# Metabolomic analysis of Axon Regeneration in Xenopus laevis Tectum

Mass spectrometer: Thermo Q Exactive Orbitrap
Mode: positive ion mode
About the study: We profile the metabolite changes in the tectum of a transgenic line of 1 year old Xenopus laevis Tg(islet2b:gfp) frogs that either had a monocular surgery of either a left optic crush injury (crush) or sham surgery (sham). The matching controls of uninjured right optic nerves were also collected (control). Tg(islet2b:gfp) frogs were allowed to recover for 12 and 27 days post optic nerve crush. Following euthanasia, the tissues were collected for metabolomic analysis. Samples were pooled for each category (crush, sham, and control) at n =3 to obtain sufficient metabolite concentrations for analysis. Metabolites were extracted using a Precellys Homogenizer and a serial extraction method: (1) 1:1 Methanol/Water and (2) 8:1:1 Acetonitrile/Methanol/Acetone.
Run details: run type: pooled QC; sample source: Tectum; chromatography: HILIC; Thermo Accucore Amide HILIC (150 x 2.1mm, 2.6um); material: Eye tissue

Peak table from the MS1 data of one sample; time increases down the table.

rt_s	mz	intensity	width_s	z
855	182.190	4.0e5	3	-
855	226.951	3.9e5	4	-
855	331.208	3.7e5	4	-
855	371.091	3.6e5	3	-
855	493.312	3.5e5	4	1
855	118.086	3.4e5	3	-
855	228.268	3.4e5	3	-
855	205.190	3.3e5	4	-
855	122.096	3.2e5	3	-
855	308.242	3.2e5	4	-
855	393.208	3.1e5	4	-
855	340.320	3.1e5	3	-
855	537.338	3.1e5	4	1
855	250.200	3.1e5	3	-
855	233.200	3.1e5	3	-
855	664.460	3.1e5	3	1
855	409.182	3.0e5	4	-
855	336.273	3.0e5	4	-
855	119.118	3.0e5	4	-
855	391.192	3.0e5	3	-
855	368.351	2.9e5	3	-
855	349.182	2.9e5	4	-
855	270.278	2.9e5	3	-
855	326.377	2.8e5	4	-
855	312.288	2.8e5	3	-
855	708.487	2.8e5	3	1
855	127.123	2.8e5	3	-
855	365.156	2.7e5	4	-
855	488.356	2.6e5	4	-
855	318.278	2.5e5	3	-
855	202.179	2.5e5	3	-
855	344.227	2.5e5	3	-
855	387.086	2.4e5	4	-
855	300.201	2.4e5	3	-
855	388.252	2.4e5	4	-
855	114.128	2.3e5	3	-
855	242.283	2.3e5	4	-
855	449.285	2.3e5	3	-
855	509.286	2.3e5	3	1
855	120.081	2.2e5	3	-
855	453.208	2.2e5	3	-
855	160.133	2.2e5	4	-
855	321.130	2.2e5	3	-
855	173.078	2.1e5	6	-
855	368.424	2.1e5	4	-
855	625.390	2.1e5	5	1
855	150.127	2.1e5	4	-
855	318.291	2.1e5	3	-
855	132.003	2.0e5	3	-
855	350.165	2.0e5	3	-
855	495.089	2.0e5	4	-
855	136.112	2.0e5	3	-
855	129.138	2.0e5	6	-
855	631.298	1.8e5	4	-
855	314.304	1.8e5	4	-
855	158.153	1.8e5	4	-
855	330.314	1.8e5	4	-
855	87.092	1.7e5	6	-
855	432.279	1.7e5	3	-
855	476.305	1.7e5	5	-
855	405.052	1.7e5	3	-
855	479.094	1.7e5	4	-
855	116.143	1.7e5	3	-
855	268.211	1.7e5	4	-
855	328.232	1.7e5	4	-
855	212.148	1.7e5	4	-
855	425.286	1.6e5	4	-
855	254.283	1.6e5	3	-
855	302.283	1.6e5	4	-
855	342.100	1.5e5	4	-
855	403.192	1.5e5	4	-
855	144.138	1.5e5	4	-
855	233.078	1.5e5	3	-
855	773.442	1.5e5	3	-
855	312.361	1.5e5	5	-
855	752.513	1.4e5	5	-
855	148.133	1.4e5	4	-
855	165.138	1.4e5	5	-
855	270.314	1.4e5	3	-
855	188.164	1.4e5	3	-
855	520.331	1.4e5	4	-
855	444.330	1.4e5	4	-
855	294.938	1.3e5	4	-
855	713.442	1.3e5	4	-
859	74.097	1.5e6	8	-
862	256.299	1.6e6	4	1
862	298.309	1.6e6	5	1
862	167.154	1.5e6	4	1
862	273.166	1.0e6	4	1
862	282.314	1.0e6	4	1
862	263.088	8.9e5	4	1
862	353.144	7.8e5	4	1
862	118.122	7.1e5	5	1
862	360.361	7.1e5	4	1
862	87.092	6.1e5	4	-
862	95.061	5.9e5	3	-
862	597.338	5.5e5	4	1
862	313.197	4.6e5	5	1
862	300.325	4.5e5	4	1
862	121.016	4.1e5	4	-
862	641.364	4.0e5	4	1
862	685.390	3.9e5	4	1
862	342.335	3.9e5	4	1
862	277.113	3.8e5	5	1
862	305.156	3.6e5	4	1
862	261.130	3.6e5	4	-
862	493.312	3.5e5	4	-
862	553.312	3.4e5	4	1
862	349.182	3.4e5	4	1
862	581.364	3.2e5	3	-
862	537.338	3.1e5	4	1
862	115.123	2.7e5	5	-
862	296.294	2.7e5	4	1
862	331.208	2.6e5	4	1
862	620.434	2.6e5	5	-
862	346.309	2.5e5	4	-
862	139.122	2.5e5	4	-
862	126.127	2.4e5	4	-
862	155.144	2.4e5	4	-
862	196.205	2.3e5	4	-
862	532.382	2.2e5	4	1
862	226.951	2.2e5	3	-
862	576.408	2.1e5	6	1
862	625.390	2.1e5	4	-
862	664.460	1.9e5	4	1
862	371.091	1.9e5	5	1
862	233.200	1.9e5	4	-
862	141.138	1.8e5	4	-
862	437.234	1.8e5	4	-
862	449.286	1.8e5	4	-
862	497.234	1.8e5	5	-
862	393.208	1.8e5	4	-
862	340.320	1.7e5	3	-
862	114.128	1.7e5	3	-
862	509.286	1.6e5	4	-
862	312.288	1.6e5	4	-
862	729.416	1.6e5	4	1
862	669.416	1.6e5	4	1
862	368.351	1.6e5	4	-
862	94.065	1.6e5	3	-
862	708.486	1.5e5	7	-
862	365.156	1.5e5	3	-
862	318.278	1.5e5	7	-
862	228.268	1.4e5	4	-
862	713.442	1.4e5	5	1
862	773.442	1.4e5	4	-
862	453.208	1.4e5	5	-
862	368.424	1.4e5	5	-
862	308.242	1.3e5	4	-
862	541.260	1.3e5	7	-
862	344.227	1.3e5	6	-
862	146.068	1.3e5	6	-
862	321.130	1.3e5	4	-
863	111.092	1.5e6	4	1
863	279.092	1.2e6	4	1
863	102.128	1.1e6	4	1
863	146.117	8.2e5	5	1
863	324.150	6.7e5	4	1
863	87.100	6.5e5	3	-
863	132.102	5.6e5	4	1
863	125.107	5.5e5	4	1
863	203.175	5.2e5	4	1
863	97.076	4.9e5	4	-
863	217.104	4.4e5	4	-
863	144.982	3.9e5	5	-
863	100.112	3.8e5	4	-
863	130.159	3.4e5	4	-
863	116.107	3.2e5	4	-
863	153.138	3.0e5	5	-
863	215.125	2.9e5	4	-
863	81.045	2.7e5	3	-
863	103.095	2.6e5	4	-
863	337.145	2.4e5	4	-
863	255.156	2.4e5	4	-
863	123.079	2.2e5	4	-
863	193.133	2.0e5	3	-
863	146.980	1.8e5	6	-
863	240.180	1.7e5	4	-
863	389.176	1.6e5	5	-
863	119.118	1.5e5	4	-
863	150.127	1.4e5	4	-
863	296.242	1.3e5	5	-
863	108.081	1.2e5	4	-
866	87.715	1.3e5	6	-
874	79.990	6.5e5	4	-
874	125.107	2.0e5	6	-
875	324.150	1.7e6	3	1
875	282.314	1.6e6	4	1
875	118.123	1.6e6	4	1
875	263.088	1.5e6	4	1
875	353.144	1.4e6	3	1
875	360.361	1.2e6	4	1
875	132.102	1.1e6	4	-
875	83.061	1.1e6	3	-
875	203.175	9.4e5	4	1
875	300.325	7.9e5	4	1
875	313.197	7.7e5	4	1
875	144.982	7.5e5	4	1
875	116.107	7.0e5	4	1
875	342.335	6.2e5	4	1
